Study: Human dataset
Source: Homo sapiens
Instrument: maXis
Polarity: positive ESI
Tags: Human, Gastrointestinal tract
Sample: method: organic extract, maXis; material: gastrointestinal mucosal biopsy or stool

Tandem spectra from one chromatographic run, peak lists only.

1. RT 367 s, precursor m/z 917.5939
vs (over 50%): 339.288; 438.296; 480.306. s (15 to 50%): 266.283; 340.291; 462.295; 481.308. m (4 to 15%): 216.062; 284.293; 308.293; 419.253; 420.283; 439.299; 463.297.

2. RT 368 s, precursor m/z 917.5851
vs (over 50%): 339.284; 438.291; 480.302. s (15 to 50%): 266.280; 340.287; 462.291; 481.304. m (4 to 15%): 216.059; 284.291; 308.290; 419.248; 420.280; 439.293; 463.291.

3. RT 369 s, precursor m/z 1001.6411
vs (over 50%): 522.348. s (15 to 50%): 184.071; 523.351. m (4 to 15%): 104.106; 524.353. w (up to 4%): 504.336.

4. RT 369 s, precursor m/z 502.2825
vs (over 50%): 459.241. s (15 to 50%): 195.000; 339.283; 460.243. m (4 to 15%): 104.104; 120.966; 154.941; 340.288; 379.277; 441.230; 443.244; 475.205; 476.211; 502.282.

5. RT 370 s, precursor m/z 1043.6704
vs (over 50%): 522.341; 523.342. s (15 to 50%): 104.105; 184.068; 1043.670. m (4 to 15%): 504.328; 524.343. w (up to 4%): 185.071; 505.331; 523.088; 536.352; 625.434.

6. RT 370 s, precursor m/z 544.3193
vs (over 50%): 485.248. s (15 to 50%): 104.104; 146.977; 339.277; 486.251. m (4 to 15%): 544.318. w (up to 4%): 340.280; 441.221; 487.253.

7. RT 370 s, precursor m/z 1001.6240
vs (over 50%): 522.337. s (15 to 50%): 184.067; 480.328; 523.341. m (4 to 15%): 104.104; 481.331; 504.327; 524.343.

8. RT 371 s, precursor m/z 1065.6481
vs (over 50%): 104.104; 544.319. s (15 to 50%): 485.247; 545.321. m (4 to 15%): 486.250; 522.337; 536.353; 541.309; 546.323; 1065.647. w (up to 4%): 184.066; 801.978; 802.476; 1063.141.

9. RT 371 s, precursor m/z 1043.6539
vs (over 50%): 522.332; 523.333. s (15 to 50%): 104.103; 184.065; 504.319; 1043.652. m (4 to 15%): 505.322; 523.081; 524.334. w (up to 4%): 185.067; 258.096; 536.343; 625.422.

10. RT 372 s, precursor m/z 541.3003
vs (over 50%): 485.239. s (15 to 50%): 104.103; 146.974; 339.271. m (4 to 15%): 475.187; 486.242; 504.316. w (up to 4%): 184.064; 240.087; 340.273; 441.214; 504.252; 505.321; 541.302.

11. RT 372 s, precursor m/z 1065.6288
vs (over 50%): 544.309. s (15 to 50%): 104.102; 485.238; 545.311. m (4 to 15%): 486.241; 522.328; 536.341; 546.313; 1065.628. w (up to 4%): 184.062; 541.303; 541.803; 801.958; 802.464.

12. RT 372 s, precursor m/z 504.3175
vs (over 50%): 459.224. s (15 to 50%): 104.104; 120.961; 163.007; 194.992; 339.270; 340.281; 361.255; 441.217; 443.229; 460.221; 461.224; 504.316. m (4 to 15%): 379.263.

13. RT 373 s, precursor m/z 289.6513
vs (over 50%): 184.069; 196.924. s (15 to 50%): 104.106; 124.997; 136.929; 166.066; 181.021; 199.932; 214.934; 237.987; 252.950; 255.994; 268.994; 284.020.

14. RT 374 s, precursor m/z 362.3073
vs (over 50%): 326.333. s (15 to 50%): 308.322; 327.333. m (4 to 15%): 95.085; 109.099; 137.130; 141.124; 184.067; 309.323. w (up to 4%): 97.099; 123.115; 169.154; 207.200; 292.309.

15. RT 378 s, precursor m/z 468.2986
vs (over 50%): 327.282. s (15 to 50%): 296.289; 328.285. m (4 to 15%): 98.983; 109.099; 155.007; 173.016; 297.289. w (up to 4%): 95.083; 142.023; 179.174; 198.049; 216.059; 253.248.

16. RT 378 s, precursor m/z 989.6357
vs (over 50%): 522.343. s (15 to 50%): 104.105; 184.070; 523.346; 544.324. m (4 to 15%): 124.999; 185.070; 339.282; 485.255; 504.336; 506.329; 510.351; 524.349; 545.328.

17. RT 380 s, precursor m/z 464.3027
vs (over 50%): 292.293. s (15 to 50%): 293.297; 310.304; 464.304. m (4 to 15%): 155.008; 311.306; 390.269; 446.291. w (up to 4%): 98.983; 109.099; 135.113; 391.270; 447.293.

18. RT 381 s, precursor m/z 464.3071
vs (over 50%): 292.296. s (15 to 50%): 293.298; 310.306. m (4 to 15%): 155.009; 311.310; 390.270; 446.296; 464.306. w (up to 4%): 98.983; 294.300.

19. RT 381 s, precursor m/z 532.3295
vs (over 50%): 471.277; 473.256. s (15 to 50%): 104.106; 146.979; 327.285; 472.280; 474.261. m (4 to 15%): 176.987; 184.073; 328.288; 389.302; 475.263; 530.347; 532.330.

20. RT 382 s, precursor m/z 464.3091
vs (over 50%): 292.296. s (15 to 50%): 293.299; 310.306. m (4 to 15%): 155.009; 311.309; 390.270; 446.297; 464.306. w (up to 4%): 98.983; 294.302.

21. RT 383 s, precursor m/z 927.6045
vs (over 50%): 464.307. s (15 to 50%): 292.296; 465.310. m (4 to 15%): 293.298; 310.305; 446.296; 466.313. w (up to 4%): 155.008; 311.308; 390.272; 447.299.

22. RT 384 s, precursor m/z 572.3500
vs (over 50%): 184.067. s (15 to 50%): 104.104; 572.349. m (4 to 15%): 124.996; 185.070; 258.102; 554.336. w (up to 4%): 186.073; 389.296; 555.343.

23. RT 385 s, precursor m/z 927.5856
vs (over 50%): 464.296. s (15 to 50%): 292.290; 310.297; 465.300. m (4 to 15%): 173.014; 198.049; 249.250; 311.301; 446.287; 447.287; 466.304. w (up to 4%): 184.063; 293.293; 341.294.

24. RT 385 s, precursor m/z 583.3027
vs (over 50%): 155.005. s (15 to 50%): 98.980; 341.292; 342.294. m (4 to 15%): 123.112; 156.008; 184.070; 267.259; 317.052; 421.257. w (up to 4%): 109.025; 137.131; 151.139; 343.296.

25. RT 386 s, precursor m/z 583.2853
vs (over 50%): 155.000; 341.281. s (15 to 50%): 98.978; 342.287. m (4 to 15%): 109.094; 123.109; 137.123; 156.003; 157.001; 184.061; 243.014; 267.248; 317.044; 421.248.

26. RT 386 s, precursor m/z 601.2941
vs (over 50%): 341.282. s (15 to 50%): 155.000; 342.285. m (4 to 15%): 98.978; 261.019. w (up to 4%): 173.009; 267.250; 317.041; 335.051; 343.288; 421.242.

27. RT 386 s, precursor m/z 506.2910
vs (over 50%): 104.101; 184.061. s (15 to 50%): 124.993; 166.051; 181.014; 240.084. m (4 to 15%): 98.978; 106.104; 135.109; 147.104; 185.063; 334.285; 365.281. w (up to 4%): 366.283.

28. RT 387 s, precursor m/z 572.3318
vs (over 50%): 184.062; 511.247. s (15 to 50%): 104.100; 512.249; 572.326. m (4 to 15%): 136.919; 146.974; 185.065; 258.094; 317.192; 318.190; 321.211; 513.254; 570.314.

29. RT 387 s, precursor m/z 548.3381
vs (over 50%): 184.063. s (15 to 50%): 104.101; 548.338. m (4 to 15%): 124.993; 185.066. w (up to 4%): 258.093; 365.283; 530.327.

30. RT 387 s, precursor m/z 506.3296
vs (over 50%): 104.101; 184.062; 506.329. s (15 to 50%): 124.993; 166.052; 181.014; 240.084. m (4 to 15%): 98.977; 185.067; 241.093; 339.268; 365.284; 367.262. w (up to 4%): 105.104.

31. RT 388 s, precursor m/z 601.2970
vs (over 50%): 341.284. s (15 to 50%): 155.002; 342.287. m (4 to 15%): 98.980; 261.021; 343.288. w (up to 4%): 95.079; 317.044.

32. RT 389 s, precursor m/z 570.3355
vs (over 50%): 511.264. s (15 to 50%): 104.105; 146.978; 184.069; 365.293; 512.265; 513.271; 570.340. m (4 to 15%): 163.105; 257.094; 293.205; 309.875; 317.201; 459.204.

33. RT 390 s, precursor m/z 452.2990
vs (over 50%): 280.291. s (15 to 50%): 281.294; 298.304. m (4 to 15%): 110.996; 112.997; 169.019; 180.934; 184.067; 203.909; 299.298; 299.367; 339.182; 434.291; 452.293.

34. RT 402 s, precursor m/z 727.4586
vs (over 50%): 727.457. m (4 to 15%): 184.071. w (up to 4%): 121.069; 143.130; 187.106; 216.060; 250.210; 292.233; 317.163; 325.946; 339.287; 341.311; 435.189; 490.006.

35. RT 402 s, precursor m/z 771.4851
vs (over 50%): 771.484. s (15 to 50%): 184.074. m (4 to 15%): 134.091; 341.305; 504.295. w (up to 4%): 95.087; 110.044; 140.067; 267.263; 282.286; 333.293; 422.279; 482.316; 632.550.

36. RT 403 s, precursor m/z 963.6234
vs (over 50%): 341.299; 482.316. s (15 to 50%): 342.302; 464.305; 483.318. m (4 to 15%): 216.059; 310.304; 421.263; 465.308; 484.320. w (up to 4%): 343.304.

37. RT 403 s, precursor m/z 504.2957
vs (over 50%): 461.254. s (15 to 50%): 341.298; 462.257. m (4 to 15%): 120.964; 136.929; 194.999; 308.941; 342.301; 381.289; 443.243; 444.246; 477.219; 504.295. w (up to 4%): 176.987.

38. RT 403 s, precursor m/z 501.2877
vs (over 50%): 341.297; 461.254. s (15 to 50%): 308.938; 443.244; 477.217. m (4 to 15%): 136.929; 192.953; 194.999; 290.927; 364.963; 459.208; 462.258; 478.222; 495.229.

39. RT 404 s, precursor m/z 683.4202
vs (over 50%): 683.420. w (up to 4%): 161.090; 184.068; 243.116; 244.040; 274.266; 281.166; 292.240; 349.014; 373.222; 509.880; 597.309; 602.146; 661.917.

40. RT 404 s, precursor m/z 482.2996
vs (over 50%): 341.286. s (15 to 50%): 310.291; 342.287. m (4 to 15%): 155.001; 311.294; 343.289. w (up to 4%): 98.979; 109.095; 173.010; 198.041; 216.050; 267.251; 285.260; 341.889.

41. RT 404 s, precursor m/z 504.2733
vs (over 50%): 461.234. s (15 to 50%): 341.283; 462.238. m (4 to 15%): 120.959; 194.990; 308.926; 342.286; 381.273; 443.225; 477.197; 504.272. w (up to 4%): 290.915; 444.226; 459.187.

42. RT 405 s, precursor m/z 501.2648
vs (over 50%): 341.283; 461.234. s (15 to 50%): 443.224; 477.197. m (4 to 15%): 136.924; 192.945; 194.990; 210.956; 308.926; 342.287; 364.942; 381.273; 459.189; 462.235.

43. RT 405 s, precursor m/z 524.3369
vs (over 50%): 184.062. s (15 to 50%): 524.338. m (4 to 15%): 104.101; 124.992; 185.065; 341.284. w (up to 4%): 258.093; 506.327.

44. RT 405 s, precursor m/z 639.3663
vs (over 50%): 639.366. s (15 to 50%): 184.062. w (up to 4%): 156.065; 185.063; 185.101; 214.104; 273.218; 287.127; 341.283; 392.166; 459.184; 477.201; 553.261; 613.184.

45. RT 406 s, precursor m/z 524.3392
vs (over 50%): 184.063. s (15 to 50%): 104.101; 524.339. m (4 to 15%): 124.992; 185.065; 341.283; 506.327. w (up to 4%): 258.093.

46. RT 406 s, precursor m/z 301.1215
vs (over 50%): 136.923. s (15 to 50%): 154.931; 172.941; 192.945; 210.954; 228.962. m (4 to 15%): 112.983; 118.912; 124.993; 180.947; 184.061; 240.088; 270.115; 299.326.

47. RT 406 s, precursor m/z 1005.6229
vs (over 50%): 524.337. s (15 to 50%): 184.062; 525.340. m (4 to 15%): 104.101; 506.327; 526.342.

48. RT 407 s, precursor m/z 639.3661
vs (over 50%): 639.366. s (15 to 50%): 184.061. w (up to 4%): 104.100; 124.990; 185.063; 287.132; 378.726; 420.852; 493.253; 507.327; 524.337; 525.336; 634.060; 636.846.

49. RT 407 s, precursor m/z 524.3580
vs (over 50%): 104.105; 184.071. s (15 to 50%): 124.997; 185.071; 341.293; 506.343; 524.354. m (4 to 15%): 105.107; 166.057; 258.101; 507.345. w (up to 4%): 163.010; 186.071; 342.296.

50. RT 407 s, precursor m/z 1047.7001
vs (over 50%): 524.356; 525.357. s (15 to 50%): 104.104; 184.068; 1047.700. m (4 to 15%): 506.342; 526.358. w (up to 4%): 185.070; 507.345; 525.105; 538.366; 627.448.

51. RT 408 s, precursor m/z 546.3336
vs (over 50%): 487.263. s (15 to 50%): 104.104; 146.977; 341.293; 488.265; 546.333. m (4 to 15%): 342.296. w (up to 4%): 443.238; 489.267.

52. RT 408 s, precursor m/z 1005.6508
vs (over 50%): 524.352. s (15 to 50%): 184.067; 525.355. m (4 to 15%): 104.104; 506.340; 526.359.

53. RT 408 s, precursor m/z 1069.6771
vs (over 50%): 546.333. s (15 to 50%): 104.104; 487.262; 547.335. m (4 to 15%): 488.266; 524.352; 538.366; 548.339; 804.992; 1069.677. w (up to 4%): 184.067; 543.325; 805.505; 1067.174.

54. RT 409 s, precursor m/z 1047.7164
vs (over 50%): 524.363; 525.364. s (15 to 50%): 104.106; 184.071; 1047.714. m (4 to 15%): 506.350; 526.365. w (up to 4%): 185.073; 507.354; 525.112; 538.375; 627.456.

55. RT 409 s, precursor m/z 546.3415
vs (over 50%): 487.269. s (15 to 50%): 104.106; 146.979; 341.297; 488.272. m (4 to 15%): 489.273; 546.341. w (up to 4%): 342.300; 443.242; 506.350.

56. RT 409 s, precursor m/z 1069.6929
vs (over 50%): 546.341. s (15 to 50%): 104.105; 487.269; 547.342. m (4 to 15%): 488.271; 524.359; 538.373; 548.346; 1069.693. w (up to 4%): 105.108; 184.069; 805.007.

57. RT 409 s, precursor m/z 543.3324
vs (over 50%): 487.269. s (15 to 50%): 104.105; 146.979; 341.297. m (4 to 15%): 488.271; 506.349. w (up to 4%): 184.069; 240.094; 247.200; 291.225; 342.301; 443.242; 513.796; 543.330.

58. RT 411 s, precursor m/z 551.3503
vs (over 50%): 551.352. s (15 to 50%): 367.317. m (4 to 15%): 155.009; 173.020; 184.072; 368.321; 380.313; 506.356. w (up to 4%): 98.984; 104.107; 275.269; 293.281; 489.279; 524.363.

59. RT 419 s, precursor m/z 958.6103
vs (over 50%): 367.319; 508.339. s (15 to 50%): 104.107; 339.292; 368.321; 447.278; 466.320; 488.313; 490.329; 507.229; 509.341; 510.290; 510.334; 510.393.

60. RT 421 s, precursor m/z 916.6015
vs (over 50%): 466.328. s (15 to 50%): 294.315; 312.325; 448.319; 467.331. m (4 to 15%): 155.010; 295.317; 392.296; 468.334. w (up to 4%): 142.026; 313.330; 423.283; 449.320.

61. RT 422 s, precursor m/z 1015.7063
vs (over 50%): 550.386. s (15 to 50%): 104.108; 184.074; 551.389. m (4 to 15%): 532.374; 552.395.

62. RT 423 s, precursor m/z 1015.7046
vs (over 50%): 550.385. s (15 to 50%): 104.107; 184.073; 551.388. m (4 to 15%): 532.372; 533.377; 552.391. w (up to 4%): 105.108; 185.079; 258.113; 546.344; 572.375; 625.907.

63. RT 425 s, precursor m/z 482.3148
vs (over 50%): 341.299. s (15 to 50%): 342.303. m (4 to 15%): 104.106; 140.994; 155.008; 211.107; 267.263; 310.305; 311.168; 316.104; 339.278; 343.300; 421.263; 421.325.

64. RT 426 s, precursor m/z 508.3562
vs (over 50%): 181.019; 184.067; 508.357. s (15 to 50%): 104.104; 105.107; 124.996; 240.091; 336.314; 367.306. m (4 to 15%): 166.057; 185.072; 198.043; 199.018; 242.947.

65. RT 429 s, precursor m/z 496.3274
vs (over 50%): 355.312. s (15 to 50%): 184.069; 356.314. m (4 to 15%): 98.984; 104.106; 124.995; 126.001; 155.007; 185.072; 216.056; 240.092; 324.314; 463.200; 496.326.

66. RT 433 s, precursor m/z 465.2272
vs (over 50%): 465.228. s (15 to 50%): 294.311; 409.166. m (4 to 15%): 155.007; 161.092; 295.312; 309.116; 312.319; 463.288. w (up to 4%): 140.063; 169.021; 313.318; 410.170; 463.216.

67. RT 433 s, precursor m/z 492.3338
vs (over 50%): 320.325. s (15 to 50%): 155.008; 321.328; 338.336; 418.298; 474.321; 492.336. m (4 to 15%): 184.070; 193.196; 198.047; 339.339; 373.220; 419.298; 475.324.

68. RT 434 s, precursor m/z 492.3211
vs (over 50%): 320.315. s (15 to 50%): 321.319; 338.325. m (4 to 15%): 155.003; 184.062; 339.329; 418.286; 474.309; 492.320. w (up to 4%): 124.997; 142.020; 322.321; 340.333; 419.289.

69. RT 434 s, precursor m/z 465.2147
vs (over 50%): 465.215. s (15 to 50%): 409.156. m (4 to 15%): 294.303; 309.106; 312.308; 410.157; 463.280. w (up to 4%): 161.089; 202.997; 295.306; 353.094; 389.184; 448.296; 463.201.

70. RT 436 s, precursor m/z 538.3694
vs (over 50%): 184.068. s (15 to 50%): 104.105; 538.368. m (4 to 15%): 124.996; 185.068; 520.358. w (up to 4%): 105.108; 258.104; 355.311; 521.357; 536.392.

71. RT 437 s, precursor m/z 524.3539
vs (over 50%): 184.067. s (15 to 50%): 104.104; 341.294; 524.355. m (4 to 15%): 125.001; 155.004; 166.055; 185.074; 258.099; 354.286; 506.346; 507.348; 521.328; 522.325.

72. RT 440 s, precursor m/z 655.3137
vs (over 50%): 216.158; 313.118; 543.189; 599.253; 655.311. s (15 to 50%): 175.018; 181.027; 283.109; 369.185; 370.184; 544.184; 600.253. m (4 to 15%): 133.085; 227.047.

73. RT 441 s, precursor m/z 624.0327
vs (over 50%): 622.029. m (4 to 15%): 477.990; 540.005; 558.015. w (up to 4%): 184.073; 331.954; 393.968; 413.975; 415.971; 455.986; 475.992; 624.035.

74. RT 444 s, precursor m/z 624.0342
vs (over 50%): 622.029. m (4 to 15%): 477.988; 540.004; 558.014. w (up to 4%): 184.073; 331.952; 393.971; 455.986; 475.992; 541.006; 624.031.

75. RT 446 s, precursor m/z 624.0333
vs (over 50%): 622.029. m (4 to 15%): 393.969; 477.989; 540.005. w (up to 4%): 184.074; 331.953; 415.971; 455.987; 475.992; 558.014; 624.033.

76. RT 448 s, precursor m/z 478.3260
vs (over 50%): 308.331. s (15 to 50%): 309.332; 326.345; 327.347; 339.290; 341.305. m (4 to 15%): 155.011; 213.015; 214.168; 240.105; 301.139; 310.316; 320.129; 406.301.

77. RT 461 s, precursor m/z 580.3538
vs (over 50%): 395.346. s (15 to 50%): 155.009; 173.019; 321.307; 396.349. m (4 to 15%): 98.983; 109.101; 177.160; 377.331; 397.352; 408.348; 409.344; 477.221; 491.242.

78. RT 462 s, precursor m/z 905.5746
vs (over 50%): 169.024; 341.301. s (15 to 50%): 342.304; 435.280. m (4 to 15%): 112.998; 170.028; 187.034; 341.348; 436.285. w (up to 4%): 184.072; 267.267; 343.308.

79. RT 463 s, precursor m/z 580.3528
vs (over 50%): 395.346. s (15 to 50%): 155.009; 173.019; 321.312; 396.349. m (4 to 15%): 95.087; 98.983; 106.052; 184.071; 186.015; 260.051; 362.335; 408.339; 475.314.

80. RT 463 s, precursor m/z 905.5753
vs (over 50%): 169.025; 341.300. s (15 to 50%): 342.305; 435.282. m (4 to 15%): 112.999; 170.027; 184.068; 187.036; 343.312; 436.282. w (up to 4%): 283.024.

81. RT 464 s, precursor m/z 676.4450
vs (over 50%): 184.071. m (4 to 15%): 185.075; 321.232; 377.262; 676.441. w (up to 4%): 124.998; 166.062; 186.079; 378.263; 379.266; 401.259; 451.177; 538.331; 595.234.

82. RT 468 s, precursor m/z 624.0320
vs (over 50%): 622.029. m (4 to 15%): 393.968; 477.988; 540.006; 558.014. w (up to 4%): 413.974; 455.987; 475.991; 624.032.

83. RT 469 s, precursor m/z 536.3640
vs (over 50%): 395.346. s (15 to 50%): 364.351; 396.350. m (4 to 15%): 98.983; 155.008; 321.309; 365.366. w (up to 4%): 121.099; 123.118; 149.130; 198.051; 216.058; 366.357; 377.338.

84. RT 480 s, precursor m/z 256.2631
vs (over 50%): 256.261. s (15 to 50%): 143.083. m (4 to 15%): 102.089; 109.116; 116.977; 118.887; 131.125; 149.950; 151.029; 157.101; 176.150; 210.891; 210.966; 225.879.

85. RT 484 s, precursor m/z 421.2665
vs (over 50%): 155.008. s (15 to 50%): 98.984. m (4 to 15%): 119.079; 124.999; 131.974; 143.005; 154.937; 162.941; 166.064; 184.989; 201.001; 267.266; 331.213; 339.214.

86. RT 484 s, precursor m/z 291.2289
vs (over 50%): 179.105. s (15 to 50%): 235.169. m (4 to 15%): 95.048; 115.962; 117.957; 123.046; 129.979; 135.118; 136.932; 150.906; 161.095; 173.060; 180.105; 181.025.

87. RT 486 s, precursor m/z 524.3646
vs (over 50%): 184.072; 383.347. s (15 to 50%): 104.106; 155.010; 156.012; 331.211; 341.298; 352.351; 384.353; 522.359; 524.372. m (4 to 15%): 95.084; 258.101; 349.363.

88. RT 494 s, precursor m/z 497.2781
vs (over 50%): 497.277. s (15 to 50%): 104.108; 184.074; 441.213. m (4 to 15%): 70.040; 139.036; 163.150; 183.109; 185.072; 228.158; 251.094; 300.967; 314.275; 478.321.

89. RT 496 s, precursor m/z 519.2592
vs (over 50%): 519.258. s (15 to 50%): 184.076; 251.046; 348.363; 363.170. m (4 to 15%): 155.013; 220.902; 240.070; 308.105; 349.372; 378.862; 400.811; 410.258; 459.347.

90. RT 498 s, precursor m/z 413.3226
vs (over 50%): 413.324. s (15 to 50%): 337.204. m (4 to 15%): 119.086; 133.069; 163.014; 172.991; 180.966; 271.071; 306.127; 319.192; 321.210; 322.208; 339.220; 357.233.

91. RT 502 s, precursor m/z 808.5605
vs (over 50%): 184.069. s (15 to 50%): 146.978. m (4 to 15%): 124.998; 625.503; 626.503; 749.485; 750.489; 808.560. w (up to 4%): 164.988; 185.072; 186.071; 525.365; 603.518; 627.509.
